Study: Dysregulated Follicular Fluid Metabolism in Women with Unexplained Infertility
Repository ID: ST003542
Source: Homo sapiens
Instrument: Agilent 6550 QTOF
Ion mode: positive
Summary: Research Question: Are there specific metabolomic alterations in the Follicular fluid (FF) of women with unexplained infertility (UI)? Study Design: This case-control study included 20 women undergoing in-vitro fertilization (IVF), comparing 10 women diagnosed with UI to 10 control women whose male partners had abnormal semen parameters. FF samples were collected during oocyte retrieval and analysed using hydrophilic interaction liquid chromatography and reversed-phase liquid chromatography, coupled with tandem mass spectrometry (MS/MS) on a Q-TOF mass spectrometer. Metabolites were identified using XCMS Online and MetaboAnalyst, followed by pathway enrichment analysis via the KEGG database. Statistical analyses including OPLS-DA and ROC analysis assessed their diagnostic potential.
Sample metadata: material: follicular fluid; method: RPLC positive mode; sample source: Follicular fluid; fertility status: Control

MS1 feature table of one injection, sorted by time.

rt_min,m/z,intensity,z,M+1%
12.21,901.6823,5.9e3,-,-
12.21,215.1766,4.8e3,-,-
12.21,701.5539,4.5e3,-,-
12.21,960.8831,4.0e3,-,-
12.21,982.8666,3.6e3,-,-
12.21,109.0998,2.9e3,-,-
12.21,121.0998,2.2e3,-,-
12.27,734.8032,9.2e3,1,49
12.27,841.7068,8.9e3,1,62
12.27,706.7724,7.7e3,1,56
12.27,821.6407,7.0e3,-,-
12.27,834.6440,6.4e3,-,-
12.27,840.6924,5.7e3,-,-
12.27,720.7881,5.2e3,1,61
12.27,687.5451,3.8e3,-,-
12.27,273.2547,3.6e3,-,-
12.27,894.6874,3.4e3,-,-
12.27,896.7049,3.0e3,-,-
12.27,117.0686,2.9e3,-,-
12.27,128.0603,2.5e3,-,-
12.27,245.2233,2.4e3,-,-
12.32,105.0683,9.7e3,-,-
12.32,748.8191,9.5e3,1,56
12.32,870.6826,4.0e3,-,-
12.32,762.8335,3.8e3,-,-
12.32,159.1148,2.9e3,-,-
12.36,856.7098,1.4e4,-,-
12.36,776.8498,8.8e3,1,56
12.36,119.0843,7.1e3,-,-
12.36,115.0529,6.0e3,-,-
12.36,284.2913,5.3e3,-,-
12.36,818.8963,4.8e3,-,-
12.36,790.8646,4.6e3,-,-
12.36,372.3576,4.4e3,-,-
12.36,819.6891,3.7e3,-,-
12.36,504.5073,3.0e3,-,-
12.36,247.2396,3.0e3,-,-
12.36,131.0835,2.6e3,-,-
12.36,532.5385,2.2e3,-,-
12.42,830.7068,1.6e4,-,-
12.42,964.8920,1.3e4,1,66
12.42,832.9121,4.3e3,-,-
12.42,330.2000,4.1e3,-,-
12.42,714.6041,3.5e3,-,-
12.42,471.2572,2.9e3,-,-
12.47,704.6263,1.6e4,1,48
12.47,536.4313,4.1e3,-,-
12.47,522.5555,3.5e3,-,-
12.47,456.2385,2.8e3,-,-
12.53,742.6299,1.0e4,1,52
12.53,508.5397,6.9e3,1,49
12.53,744.6390,4.8e3,-,-
12.53,480.5089,4.3e3,-,-
12.53,393.2836,2.7e3,-,-
12.58,638.5654,8.7e3,-,-
12.58,429.3681,8.2e3,-,-
12.58,580.2902,5.5e3,-,-
12.58,360.2208,3.8e3,-,-
12.58,752.3621,3.5e3,-,-
12.58,317.2429,3.4e3,-,-
12.58,562.2804,3.4e3,-,-
12.58,867.6005,3.2e3,-,-
12.58,725.5460,2.8e3,-,-
12.63,522.5914,1.3e4,1,39
12.63,494.5602,1.2e4,1,35
12.63,470.2535,8.0e3,-,-
12.63,536.5706,5.4e3,-,-
12.63,858.7231,4.4e3,-,-
12.63,717.6244,3.6e3,-,-
12.63,299.1364,3.6e3,-,-
12.63,828.5446,2.3e3,-,-
12.69,682.3562,7.8e3,1,41
12.69,301.1378,7.4e3,-,-
12.69,592.4526,4.1e3,-,-
12.69,466.5291,3.7e3,-,-
12.69,909.7489,3.0e3,-,-
12.69,889.6130,2.7e3,-,-
12.69,494.5240,2.2e3,-,-
12.74,780.5442,1.1e4,1,49
12.74,432.2340,8.9e3,1,28
12.74,804.5444,6.4e3,1,54
12.74,893.6160,5.7e3,1,61
12.74,662.5649,5.3e3,-,-
12.74,641.5838,4.1e3,-,-
12.74,314.2279,3.2e3,-,-
12.74,830.5603,2.6e3,-,-
12.79,200.0350,1.4e4,-,-
12.79,664.5819,8.4e3,1,45
12.79,843.7196,5.0e3,-,-
12.79,881.6193,3.2e3,-,-
12.79,370.2916,2.9e3,-,-
12.85,895.6295,9.3e3,1,52
12.85,331.2158,5.5e3,-,-
12.85,360.2148,4.5e3,-,-
12.90,640.5803,9.8e3,-,-
12.90,138.0532,6.6e3,-,-
12.90,585.2633,5.0e3,-,-
12.90,531.4014,3.7e3,-,-
12.90,390.2087,2.8e3,-,-
12.90,612.5475,2.5e3,-,-
12.95,639.5682,3.8e3,-,-
12.95,953.5855,2.7e3,-,-
13.01,366.0678,1.2e4,-,-
13.01,584.2562,4.4e3,-,-
13.01,360.2863,3.7e3,-,-
13.01,688.5638,2.6e3,-,-
13.06,716.6226,6.1e3,-,-
13.06,416.3681,3.1e3,-,-
13.06,663.5674,3.0e3,-,-
13.06,152.0677,2.5e3,-,-
13.11,383.3261,3.8e3,-,-
13.11,941.8204,2.5e3,-,-
13.11,634.4437,2.5e3,-,-
13.11,313.2711,2.3e3,-,-
13.16,550.6222,2.9e3,-,-
13.22,734.6360,2.9e3,-,-
13.33,710.6354,7.9e3,1,55
13.33,512.4104,2.7e3,-,-
13.33,854.7138,2.2e3,-,-
13.39,294.1575,4.5e3,-,-
13.39,942.8305,3.5e3,-,-
13.39,365.1019,2.8e3,-,-
13.39,944.8438,2.6e3,-,-
13.44,583.2488,2.8e3,-,-
13.44,551.4996,2.3e3,-,-
13.44,742.5691,2.2e3,-,-
13.50,940.8162,3.4e3,-,-
13.50,938.8044,2.4e3,-,-
13.56,150.0247,2.1e3,-,-
13.62,413.2621,4.9e3,-,-
13.62,600.4619,2.5e3,-,-
13.62,256.2600,2.3e3,-,-
13.74,607.2587,3.3e3,-,-
13.74,369.4238,2.8e3,-,-
13.80,587.5419,5.6e3,-,-
13.80,612.5495,2.1e3,-,-
13.86,429.3982,2.8e3,-,-
13.86,675.6690,2.3e3,-,-
13.92,114.0897,3.6e3,-,-
13.92,453.3969,2.1e3,-,-
13.98,714.6437,2.8e3,-,-
13.98,590.4196,2.4e3,-,-
13.98,274.2134,2.2e3,-,-
14.04,665.4547,3.2e3,-,-
14.04,432.2748,2.5e3,-,-
14.04,588.5454,2.4e3,-,-
14.11,283.2790,4.0e3,-,-
14.11,556.4365,2.6e3,-,-
14.11,150.0246,2.5e3,-,-
14.17,486.2626,2.1e3,-,-
14.23,281.2922,8.6e3,-,-
14.23,504.3421,2.1e3,-,-
14.23,644.4874,2.0e3,-,-
14.36,551.5003,2.3e3,-,-
14.36,614.5290,2.0e3,-,-
14.43,758.6386,5.4e3,-,-
14.43,730.6036,3.5e3,-,-
14.43,195.1204,2.8e3,-,-
14.50,392.2834,6.1e3,-,-
14.50,559.5115,5.5e3,1,42
14.56,795.7182,3.4e3,-,-
14.56,805.5483,2.1e3,-,-
14.62,416.2163,2.7e3,-,-
14.62,842.7179,2.2e3,-,-
14.62,742.5692,2.0e3,-,-
14.70,615.5696,3.7e3,-,-
14.70,772.6551,3.4e3,-,-
14.70,179.1409,2.7e3,-,-
14.75,360.3196,1.6e4,-,-
14.75,492.3997,1.0e4,-,-
14.75,825.7652,9.2e3,-,-
14.75,284.2035,5.1e3,-,-
14.75,772.6446,3.2e3,-,-
14.75,326.2200,2.7e3,-,-
14.75,658.5121,2.6e3,-,-
14.82,297.2123,7.6e3,-,-
14.82,309.3230,3.9e3,-,-
14.82,242.2816,3.3e3,-,-
14.89,657.5795,8.3e3,-,-
14.89,600.5140,7.4e3,-,-
14.89,694.4893,3.9e3,-,-
14.89,280.1599,3.7e3,-,-
14.89,388.2496,2.7e3,-,-
14.94,770.6417,5.3e3,1,56
14.94,714.5835,5.3e3,-,-
14.94,305.2999,4.6e3,-,-
14.94,600.5468,3.9e3,-,-
14.94,894.8323,3.4e3,-,-
14.94,866.7348,2.5e3,-,-
14.94,614.4782,2.4e3,-,-
15.01,311.2296,1.1e4,-,-
15.01,614.5648,7.4e3,-,-
15.01,809.7338,4.2e3,-,-
15.01,261.1286,3.5e3,-,-
15.01,482.3993,3.1e3,-,-
15.01,315.1836,2.8e3,-,-
15.01,584.4660,2.8e3,-,-
15.01,554.5549,2.8e3,-,-
15.01,792.6990,2.7e3,-,-
15.01,852.7114,2.4e3,-,-
